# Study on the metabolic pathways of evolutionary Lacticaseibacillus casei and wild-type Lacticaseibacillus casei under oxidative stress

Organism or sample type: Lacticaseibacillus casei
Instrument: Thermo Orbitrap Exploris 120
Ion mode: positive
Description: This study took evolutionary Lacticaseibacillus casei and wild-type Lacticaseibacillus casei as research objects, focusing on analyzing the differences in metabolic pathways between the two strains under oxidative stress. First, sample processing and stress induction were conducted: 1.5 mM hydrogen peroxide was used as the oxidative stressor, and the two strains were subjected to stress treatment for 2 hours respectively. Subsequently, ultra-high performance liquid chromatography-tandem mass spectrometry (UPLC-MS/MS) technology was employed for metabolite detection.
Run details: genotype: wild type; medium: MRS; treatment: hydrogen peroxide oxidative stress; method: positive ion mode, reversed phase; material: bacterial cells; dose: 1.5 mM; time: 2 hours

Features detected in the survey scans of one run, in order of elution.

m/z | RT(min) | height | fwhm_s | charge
936.5667 | 3.93 | 2.5e6 | 2 | 2
218.2115 | 3.93 | 2.3e6 | 2 | -
633.8707 | 3.93 | 2.3e6 | 3 | -
813.9729 | 3.93 | 1.9e6 | 2 | 2
561.6841 | 3.93 | 5.6e6 | 3 | 3
613.3599 | 3.93 | 4.6e6 | 3 | 3
677.9078 | 3.93 | 3.2e6 | 2 | 2
541.3335 | 3.93 | 2.7e6 | 3 | 3
556.0085 | 3.93 | 2.1e6 | 3 | 3
700.4238 | 3.93 | 1.9e6 | 2 | -
633.7149 | 3.93 | 1.9e6 | 2 | 3
708.4390 | 3.94 | 7.6e6 | 3 | 2
833.5096 | 3.94 | 6.9e6 | 3 | 2
544.6575 | 3.94 | 6.4e6 | 3 | 3
691.4120 | 3.94 | 4.4e6 | 3 | 2
645.0647 | 3.94 | 3.1e6 | 3 | 3
550.3336 | 3.94 | 2.9e6 | 2 | 3
816.4836 | 3.94 | 2.9e6 | 3 | 2
643.4090 | 3.94 | 2.4e6 | 2 | 2
624.7136 | 3.94 | 2.3e6 | 3 | 3
824.9959 | 3.94 | 2.3e6 | 3 | 2
336.2102 | 3.94 | 7.2e6 | 3 | 2
559.6674 | 3.94 | 3.9e6 | 3 | 3
713.4251 | 3.94 | 3.7e6 | 3 | 2
612.3564 | 3.94 | 2.4e6 | 4 | 2
642.7138 | 3.94 | 1.9e6 | 3 | 3
671.4139 | 3.95 | 1.0e7 | 3 | -
855.5221 | 3.95 | 3.9e6 | 3 | 2
574.0083 | 3.95 | 2.9e6 | 4 | -
565.0087 | 3.95 | 2.6e6 | 3 | 3
730.4526 | 3.95 | 6.3e6 | 3 | 2
576.3596 | 3.95 | 5.4e6 | 3 | 3
659.7403 | 3.95 | 2.9e6 | 2 | 3
735.4392 | 3.95 | 2.7e6 | 3 | 2
673.4143 | 3.95 | 2.4e6 | 4 | -
356.2183 | 3.95 | 2.1e6 | 3 | -
674.4177 | 3.95 | 2.1e6 | 2 | 3
695.4266 | 3.95 | 1.9e6 | 6 | -
752.4650 | 3.96 | 5.6e6 | 3 | 2
591.0350 | 3.96 | 3.6e6 | 2 | 3
877.5356 | 3.96 | 2.4e6 | 2 | 2
588.6836 | 3.96 | 2.2e6 | 6 | 3
774.4781 | 3.97 | 3.9e6 | 3 | 2
605.7105 | 3.97 | 2.8e6 | 3 | 3
796.4907 | 3.98 | 2.6e6 | 3 | 2
243.0878 | 3.98 | 2.0e6 | 2 | -
501.7870 | 3.98 | 2.1e6 | 3 | 2
818.5046 | 3.99 | 2.0e6 | 3 | 2
526.2715 | 4.00 | 2.2e6 | 3 | 2
185.1149 | 4.05 | 3.5e6 | 2 | 1
107.0704 | 4.05 | 2.8e6 | 2 | -
798.3932 | 4.05 | 2.5e6 | 2 | 1
89.0598 | 4.05 | 1.9e6 | 2 | -
163.1330 | 4.05 | 1.2e7 | 2 | 1
146.0602 | 4.07 | 2.5e6 | 2 | 1
300.1449 | 4.08 | 2.5e6 | 2 | 1
102.0339 | 4.09 | 2.2e6 | 22 | -
177.0548 | 4.09 | 2.0e6 | 2 | 1
643.8481 | 4.10 | 3.9e6 | 2 | 2
90.5070 | 4.12 | 4.9e6 | 15 | -
118.0863 | 4.13 | 9.3e6 | 19 | -
227.1754 | 4.15 | 2.4e6 | 50 | -
112.0180 | 4.16 | 8.4e6 | 16 | -
183.0781 | 4.16 | 3.3e6 | 2 | 1
102.0339 | 4.17 | 2.4e6 | 3 | -
90.5070 | 4.17 | 5.3e6 | 3 | -
91.5047 | 4.19 | 2.3e6 | 17 | -
90.5070 | 4.20 | 5.7e6 | 2 | -
329.2549 | 4.23 | 2.7e6 | 2 | 1
171.1493 | 4.23 | 1.9e6 | 3 | 1
118.0863 | 4.25 | 9.0e6 | 17 | -
83.0605 | 4.25 | 2.9e6 | 4 | -
90.5070 | 4.25 | 6.4e6 | 3 | -
102.0339 | 4.25 | 2.3e6 | 3 | -
224.1281 | 4.27 | 3.8e6 | 52 | -
90.5070 | 4.28 | 7.1e6 | 3 | -
91.5047 | 4.28 | 2.6e6 | 5 | -
132.1020 | 4.30 | 3.4e6 | 2 | -
102.0339 | 4.30 | 2.4e6 | 3 | -
136.0758 | 4.31 | 4.1e6 | 3 | 1
309.0871 | 4.32 | 2.9e6 | 2 | 1
262.2377 | 4.34 | 5.2e6 | 2 | 1
100.0757 | 4.34 | 1.5e7 | 3 | -
90.5069 | 4.34 | 7.5e6 | 3 | -
132.1019 | 4.34 | 3.8e6 | 155 | -
102.0339 | 4.34 | 2.4e6 | 3 | -
83.0604 | 4.35 | 3.0e6 | 5 | -
91.5047 | 4.37 | 3.0e6 | 5 | -
269.1360 | 4.38 | 5.4e6 | 3 | 1
247.1541 | 4.38 | 3.0e6 | 3 | 1
245.0809 | 4.38 | 2.0e6 | 2 | 1
90.5070 | 4.38 | 8.6e6 | 2 | -
83.0604 | 4.38 | 2.9e6 | 2 | -
91.5047 | 4.39 | 3.2e6 | 1 | -
102.0338 | 4.39 | 2.4e6 | 2 | -
136.0757 | 4.39 | 8.4e6 | 2 | 1
112.0180 | 4.40 | 1.4e7 | 2 | -
100.0757 | 4.41 | 1.5e7 | 2 | -
90.5069 | 4.41 | 8.9e6 | 1 | -
91.5046 | 4.42 | 3.3e6 | 2 | -
83.0604 | 4.45 | 3.3e6 | 3 | -
91.5046 | 4.45 | 3.6e6 | 4 | -
102.0338 | 4.45 | 2.7e6 | 6 | -
244.1907 | 4.45 | 1.1e7 | 2 | 1
226.1801 | 4.45 | 9.7e6 | 2 | 1
81.5206 | 4.46 | 2.6e6 | 30 | -
250.1438 | 4.46 | 1.9e6 | 2 | 1
118.0863 | 4.47 | 8.8e6 | 4 | -
173.1648 | 4.47 | 2.6e6 | 2 | 1
90.5069 | 4.48 | 9.3e6 | 4 | -
83.0604 | 4.48 | 3.1e6 | 4 | -
295.2268 | 4.48 | 2.4e6 | 3 | 1
91.5046 | 4.51 | 4.0e6 | 2 | -
102.0338 | 4.52 | 2.4e6 | 7 | -
90.5069 | 4.52 | 1.0e7 | 3 | -
357.2861 | 4.54 | 4.6e6 | 2 | 1
100.0757 | 4.54 | 1.5e7 | 1 | -
90.5069 | 4.54 | 1.1e7 | 1 | -
131.5335 | 4.54 | 3.7e6 | 16 | -
91.5046 | 4.56 | 4.6e6 | 4 | -
101.0710 | 4.59 | 2.0e6 | 29 | -
520.7399 | 4.59 | 1.9e6 | 2 | 2
943.5267 | 4.60 | 6.5e6 | 2 | 1
83.0604 | 4.60 | 3.0e6 | 2 | -
91.5046 | 4.60 | 4.5e6 | 1 | -
90.5069 | 4.62 | 1.2e7 | 3 | -
113.0167 | 4.62 | 3.2e6 | 20 | -
163.0390 | 4.63 | 7.1e6 | 3 | 1
91.5046 | 4.63 | 5.0e6 | 1 | -
195.0651 | 4.63 | 2.5e6 | 3 | 1
255.0764 | 4.63 | 3.5e6 | 2 | 1
378.3214 | 4.64 | 1.0e7 | 3 | 1
100.5099 | 4.64 | 2.1e6 | 3 | -
422.3476 | 4.65 | 5.1e6 | 2 | 1
90.5069 | 4.65 | 1.3e7 | 2 | -
91.5046 | 4.66 | 5.4e6 | 8 | -
112.5199 | 4.66 | 2.2e6 | 6 | -
90.0549 | 4.66 | 1.9e6 | 2 | -
90.5069 | 4.67 | 1.3e7 | 3 | -
232.1332 | 4.67 | 7.3e6 | 9 | 1
83.0604 | 4.67 | 4.0e6 | 9 | -
406.3528 | 4.67 | 3.3e6 | 2 | 1
110.0200 | 4.67 | 2.9e6 | 5 | -
362.3265 | 4.68 | 1.1e7 | 2 | 1
913.5157 | 4.68 | 2.4e6 | 2 | 1
81.5206 | 4.68 | 1.9e6 | 3 | -
89.5067 | 4.69 | 2.2e6 | 7 | 1
288.2545 | 4.70 | 5.3e6 | 2 | 1
113.0167 | 4.70 | 4.1e6 | 7 | -
190.1227 | 4.71 | 1.1e7 | 2 | 1
272.2584 | 4.71 | 3.5e6 | 2 | 1
90.0550 | 4.72 | 1.9e6 | 3 | -
100.5100 | 4.73 | 2.1e6 | 2 | -
99.5122 | 4.73 | 5.5e6 | 2 | -
90.5069 | 4.74 | 1.4e7 | 4 | -
132.5312 | 4.74 | 3.0e6 | 13 | -
112.5199 | 4.75 | 2.4e6 | 4 | -
245.2222 | 4.75 | 1.9e6 | 2 | 1
288.2683 | 4.75 | 3.2e6 | 2 | -
332.3158 | 4.75 | 2.8e6 | 2 | 1
199.1804 | 4.75 | 2.6e6 | 2 | 1
373.2738 | 4.76 | 4.1e6 | 2 | 1
409.2949 | 4.76 | 2.4e6 | 2 | 1
223.0964 | 4.77 | 5.4e6 | 2 | 1
149.0233 | 4.77 | 4.9e6 | 2 | 1
118.0863 | 4.78 | 7.4e6 | 5 | -
91.5046 | 4.78 | 6.0e6 | 3 | -
89.5068 | 4.78 | 2.4e6 | 9 | -
228.1958 | 4.79 | 6.4e6 | 4 | 1
184.9855 | 4.79 | 6.2e6 | 81 | -
83.0604 | 4.79 | 4.1e6 | 4 | -
186.9810 | 4.79 | 2.7e6 | 76 | -
238.1259 | 4.79 | 2.4e6 | 2 | 1
90.0550 | 4.79 | 2.0e6 | 18 | -
110.0200 | 4.80 | 3.1e6 | 2 | -
332.3159 | 4.82 | 1.1e7 | 2 | 1
83.0604 | 4.82 | 3.6e6 | 4 | -
286.2741 | 4.82 | 2.9e6 | 3 | 1
279.0933 | 4.84 | 2.7e6 | 3 | 1
385.3175 | 4.84 | 4.5e6 | 2 | 1
112.5199 | 4.85 | 2.1e6 | 3 | -
302.2690 | 4.85 | 4.7e6 | 2 | 1
91.5046 | 4.86 | 5.8e6 | 3 | -
110.0204 | 4.86 | 2.5e6 | 1 | -
198.1852 | 4.87 | 8.2e6 | 2 | 1
286.2741 | 4.88 | 8.5e6 | 2 | 1
110.0201 | 4.88 | 2.6e6 | 6 | -
90.5069 | 4.91 | 1.4e7 | 1 | -
91.5047 | 4.91 | 5.7e6 | 4 | -
112.5199 | 4.91 | 2.1e6 | 3 | -
302.2691 | 4.92 | 3.7e6 | 3 | 1
197.0481 | 4.92 | 2.1e6 | 2 | 2
214.0896 | 4.93 | 9.5e6 | 3 | 1
100.5100 | 4.93 | 2.3e6 | 6 | -
158.1540 | 4.94 | 7.1e6 | 2 | 1
225.1961 | 4.94 | 2.5e6 | 2 | 1
279.2319 | 4.95 | 1.5e7 | 4 | 1
112.5198 | 4.95 | 2.2e6 | 2 | -
111.5219 | 4.96 | 7.0e6 | 31 | -
357.2789 | 4.96 | 4.2e6 | 2 | 1
91.5046 | 4.96 | 6.2e6 | 4 | -
362.3266 | 4.96 | 3.4e6 | 2 | 1
110.0202 | 4.96 | 2.8e6 | 2 | -
211.0866 | 4.97 | 6.2e6 | 2 | 1
346.3317 | 4.97 | 3.5e6 | 2 | 1
318.3004 | 4.97 | 1.3e7 | 2 | 1
258.2792 | 4.97 | 2.8e6 | 2 | 1
110.0200 | 4.97 | 2.7e6 | 2 | -
297.2425 | 4.98 | 1.4e7 | 4 | 1
83.0604 | 4.98 | 3.0e6 | 1 | -
112.5199 | 5.00 | 2.0e6 | 3 | -
83.0604 | 5.00 | 3.2e6 | 6 | -
91.5047 | 5.02 | 6.2e6 | 3 | -
110.0201 | 5.02 | 2.9e6 | 5 | -
100.5099 | 5.02 | 2.3e6 | 3 | -
284.9109 | 5.05 | 3.1e6 | 65 | -
83.0604 | 5.05 | 3.0e6 | 1 | -
100.5099 | 5.05 | 2.2e6 | 2 | -
89.5067 | 5.05 | 2.2e6 | 4 | -
172.1695 | 5.06 | 7.7e6 | 2 | 1
111.5219 | 5.06 | 7.2e6 | 53 | -
91.5046 | 5.06 | 6.6e6 | 3 | -
112.5199 | 5.06 | 2.4e6 | 4 | -
113.0167 | 5.06 | 4.7e6 | 58 | -
83.0604 | 5.07 | 3.4e6 | 2 | -
277.2161 | 5.07 | 2.9e6 | 4 | 1
313.2375 | 5.07 | 2.6e6 | 2 | 1
139.9879 | 5.07 | 2.3e6 | 86 | -
295.2269 | 5.07 | 2.4e6 | 5 | 1
415.2116 | 5.08 | 3.4e6 | 2 | 1
100.5099 | 5.08 | 2.2e6 | 1 | -
131.5335 | 5.09 | 7.9e6 | 38 | 1
83.0604 | 5.11 | 3.2e6 | 4 | -
111.5189 | 5.11 | 1.9e6 | 52 | -
360.3473 | 5.12 | 3.9e6 | 2 | 1
112.5199 | 5.12 | 2.4e6 | 6 | -
91.5046 | 5.12 | 6.1e6 | 2 | -
110.0201 | 5.13 | 3.5e6 | 7 | -
304.3000 | 5.14 | 9.1e6 | 2 | 1
100.5099 | 5.14 | 2.3e6 | 35 | -
312.2535 | 5.16 | 3.2e6 | 6 | 1
314.3054 | 5.17 | 3.4e6 | 2 | 1
91.5047 | 5.18 | 6.1e6 | 3 | -
421.3174 | 5.19 | 1.4e7 | 3 | 1
89.5068 | 5.19 | 2.4e6 | 10 | -
387.1933 | 5.19 | 2.0e6 | 2 | 1
398.2416 | 5.19 | 1.2e7 | 2 | 1
91.5046 | 5.20 | 5.8e6 | 2 | -
215.1576 | 5.23 | 2.9e6 | 2 | 1
437.1934 | 5.24 | 1.2e7 | 3 | 1
846.4424 | 5.24 | 7.2e6 | 2 | 1
256.5824 | 5.24 | 3.1e6 | 2 | 2
277.0957 | 5.24 | 2.0e6 | 2 | 2
281.1383 | 5.24 | 1.9e6 | 2 | 1
297.2424 | 5.25 | 1.2e7 | 5 | 1
330.3367 | 5.25 | 7.1e6 | 2 | 1
110.0200 | 5.25 | 3.6e6 | 4 | -
315.2530 | 5.25 | 3.4e6 | 2 | 1
751.4393 | 5.25 | 1.9e6 | 2 | 1
337.2349 | 5.26 | 2.3e6 | 4 | 1
227.1164 | 5.26 | 2.0e6 | 4 | 2
346.3316 | 5.27 | 5.9e6 | 2 | 1
90.5069 | 5.27 | 1.5e7 | 3 | -
323.1465 | 5.27 | 5.3e6 | 4 | 1
91.5046 | 5.28 | 6.3e6 | 37 | -
318.1912 | 5.28 | 3.5e6 | 4 | 1
437.1935 | 5.34 | 9.5e6 | 3 | 1
846.4425 | 5.34 | 2.5e6 | 1 | 1
90.5069 | 5.35 | 1.5e7 | 2 | -
83.0604 | 5.35 | 5.5e6 | 7 | -
112.5199 | 5.35 | 2.1e6 | 5 | -
330.3003 | 5.36 | 2.4e6 | 3 | 1
241.1732 | 5.37 | 2.1e6 | 2 | 1
112.5199 | 5.38 | 2.1e6 | 21 | -
302.2690 | 5.40 | 2.9e6 | 3 | 1
90.5069 | 5.40 | 1.4e7 | 4 | -
177.1274 | 5.44 | 2.6e6 | 2 | 1
357.2789 | 5.44 | 6.8e6 | 2 | 1
170.0964 | 5.45 | 5.5e6 | 2 | 1
90.5069 | 5.45 | 1.4e7 | 4 | -
302.2690 | 5.47 | 7.4e6 | 2 | 1
299.2581 | 5.50 | 1.2e7 | 2 | 1
281.2475 | 5.50 | 6.9e6 | 2 | 1
228.1243 | 5.50 | 2.8e6 | 2 | 2
317.2687 | 5.50 | 2.0e6 | 2 | 1
90.5069 | 5.51 | 1.3e7 | 2 | -
440.4099 | 5.51 | 1.1e7 | 2 | 1
90.5069 | 5.56 | 1.3e7 | 10 | -
306.2429 | 5.57 | 5.5e6 | 2 | 1
369.1827 | 5.57 | 2.1e6 | 2 | 1
339.2531 | 5.58 | 2.3e6 | 4 | 1
384.3474 | 5.58 | 2.0e6 | 18 | 1
280.2635 | 5.59 | 2.4e6 | 3 | 1
253.1798 | 5.60 | 1.0e7 | 2 | 1
90.0550 | 5.60 | 1.9e6 | 114 | -
912.6261 | 5.67 | 2.0e6 | 8 | 1
310.2378 | 5.72 | 1.9e6 | 4 | 1
267.1720 | 5.72 | 8.8e6 | 2 | 1
90.5069 | 5.73 | 9.9e6 | 19 | -
533.3849 | 5.73 | 2.0e6 | 6 | 2
868.5999 | 5.75 | 2.1e6 | 8 | -
534.4012 | 5.77 | 3.5e6 | 3 | 1
539.3559 | 5.77 | 3.4e6 | 3 | 1
430.3529 | 5.77 | 3.0e6 | 4 | -
824.5734 | 5.77 | 2.0e6 | 6 | -
279.2319 | 5.77 | 1.3e7 | 4 | 1
451.3031 | 5.77 | 9.0e6 | 3 | 1
407.2769 | 5.77 | 8.8e6 | 3 | 1
446.3477 | 5.77 | 8.7e6 | 3 | 1
490.3740 | 5.77 | 7.4e6 | 3 | 1
495.3294 | 5.77 | 5.7e6 | 4 | 1
474.3793 | 5.77 | 4.4e6 | 3 | 1
402.3215 | 5.77 | 4.3e6 | 3 | 1
518.4053 | 5.77 | 2.6e6 | 4 | 1
517.3135 | 5.78 | 2.0e6 | 2 | 1
277.2162 | 5.78 | 1.9e6 | 5 | 1
89.5068 | 5.79 | 3.3e6 | 48 | -
235.1692 | 5.80 | 8.0e6 | 2 | 1
249.1849 | 5.81 | 3.8e6 | 2 | 1
295.2268 | 5.81 | 2.8e6 | 9 | 1
110.0201 | 5.82 | 4.7e6 | 45 | -
312.2534 | 5.84 | 2.7e6 | 3 | 1
572.4371 | 5.86 | 2.2e6 | 2 | 1
568.4574 | 5.87 | 4.3e6 | 2 | 1
528.4108 | 5.87 | 3.6e6 | 2 | 1
484.3846 | 5.89 | 4.3e6 | 2 | 1
440.3583 | 5.90 | 3.5e6 | 2 | 1
445.3138 | 5.90 | 2.1e6 | 3 | 1
396.3321 | 5.91 | 2.4e6 | 2 | 1
401.2876 | 5.91 | 2.3e6 | 2 | 1
916.6572 | 5.91 | 3.1e6 | 5 | -
284.2948 | 5.91 | 2.5e6 | 6 | 1
872.6308 | 5.93 | 4.0e6 | 6 | -
877.5869 | 5.94 | 2.2e6 | 5 | 1
873.6342 | 5.95 | 2.0e6 | 5 | 1
279.2318 | 5.96 | 5.2e6 | 3 | 1
297.2424 | 5.96 | 5.2e6 | 3 | 1
828.6045 | 5.99 | 5.1e6 | 5 | 1
833.5607 | 5.99 | 2.3e6 | 6 | 1
330.3003 | 5.99 | 4.3e6 | 2 | 1
209.0695 | 6.02 | 5.0e6 | 3 | 2
229.5828 | 6.02 | 2.6e6 | 3 | 2
210.0672 | 6.02 | 1.9e6 | 2 | 2
789.5341 | 6.03 | 2.8e6 | 5 | 1
327.6321 | 6.03 | 2.1e6 | 2 | 2
784.5788 | 6.03 | 6.0e6 | 5 | -
785.5824 | 6.05 | 2.6e6 | 6 | -
525.3764 | 6.07 | 2.1e6 | 4 | 1
520.4210 | 6.07 | 1.9e6 | 4 | 1
481.3501 | 6.07 | 2.2e6 | 4 | 1
326.1967 | 6.08 | 2.3e6 | 2 | 1
615.4196 | 6.08 | 2.2e6 | 4 | 1
617.8968 | 6.08 | 2.0e6 | 4 | 2
740.5538 | 6.09 | 5.4e6 | 5 | 1
745.5083 | 6.09 | 2.5e6 | 6 | -
272.2584 | 6.10 | 1.0e7 | 4 | 1
593.4060 | 6.11 | 1.9e6 | 4 | 2
228.2322 | 6.12 | 3.6e6 | 2 | 1
696.5260 | 6.14 | 4.9e6 | 4 | 1
701.4816 | 6.14 | 2.0e6 | 5 | 1
265.2525 | 6.15 | 1.1e7 | 2 | 1
226.1589 | 6.15 | 4.6e6 | 2 | 1
324.2898 | 6.15 | 2.9e6 | 2 | 1
247.2420 | 6.15 | 2.2e6 | 2 | -
652.4997 | 6.18 | 2.9e6 | 5 | 1
957.6155 | 6.21 | 2.2e6 | 12 | 2
608.4739 | 6.21 | 1.9e6 | 4 | -
938.0795 | 6.22 | 2.6e6 | 12 | 2
338.3418 | 6.24 | 9.1e6 | 8 | 1
916.0663 | 6.25 | 3.4e6 | 12 | -
299.2581 | 6.25 | 5.4e6 | 2 | 1
894.0532 | 6.25 | 5.3e6 | 12 | 2
891.5759 | 6.26 | 6.7e6 | 12 | 2
873.0442 | 6.26 | 3.9e6 | 12 | -
935.6021 | 6.26 | 3.8e6 | 10 | 2
913.5892 | 6.26 | 5.3e6 | 11 | 2
916.5682 | 6.27 | 3.6e6 | 12 | -
871.0696 | 6.27 | 2.0e6 | 11 | -
817.0243 | 6.28 | 2.4e6 | 11 | 2
839.5427 | 6.28 | 2.1e6 | 10 | -
869.5630 | 6.29 | 9.5e6 | 11 | 2
872.0402 | 6.29 | 6.7e6 | 12 | 2
895.0571 | 6.29 | 3.0e6 | 12 | -
914.5931 | 6.29 | 3.0e6 | 10 | -
827.0438 | 6.29 | 2.6e6 | 11 | -
936.6059 | 6.29 | 2.3e6 | 10 | -
829.5196 | 6.29 | 2.0e6 | 11 | -
825.5368 | 6.29 | 1.4e7 | 12 | 1
847.5498 | 6.29 | 1.1e7 | 11 | 2
850.0272 | 6.29 | 8.1e6 | 11 | 2
917.0703 | 6.29 | 2.1e6 | 11 | -
828.0142 | 6.30 | 9.5e6 | 13 | 1
806.5029 | 6.30 | 8.9e6 | 11 | -
861.5558 | 6.30 | 2.0e6 | 12 | -
530.3476 | 6.31 | 1.1e7 | 2 | 1
507.2716 | 6.31 | 3.4e6 | 2 | 1
786.5032 | 6.31 | 1.9e6 | 10 | -
502.3163 | 6.32 | 1.0e7 | 2 | 1
485.2895 | 6.32 | 7.0e6 | 2 | 1
795.5146 | 6.32 | 2.4e6 | 11 | 2
